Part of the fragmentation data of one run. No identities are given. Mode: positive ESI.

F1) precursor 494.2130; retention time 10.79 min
> 25 %: 81.0701 85.0650 93.0700 95.0856 105.0700 107.0856 109.0649 109.1013 111.0804 119.0857 121.1012 123.0804 133.1012 147.1169 149.0964 151.1119 159.1171 167.1069.

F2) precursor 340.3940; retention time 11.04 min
≤ 5 %: 81.0700 322.2181 322.2533. > 25 %: 340.3941.

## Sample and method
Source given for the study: environmental samples
Mass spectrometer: Q Exactive
Study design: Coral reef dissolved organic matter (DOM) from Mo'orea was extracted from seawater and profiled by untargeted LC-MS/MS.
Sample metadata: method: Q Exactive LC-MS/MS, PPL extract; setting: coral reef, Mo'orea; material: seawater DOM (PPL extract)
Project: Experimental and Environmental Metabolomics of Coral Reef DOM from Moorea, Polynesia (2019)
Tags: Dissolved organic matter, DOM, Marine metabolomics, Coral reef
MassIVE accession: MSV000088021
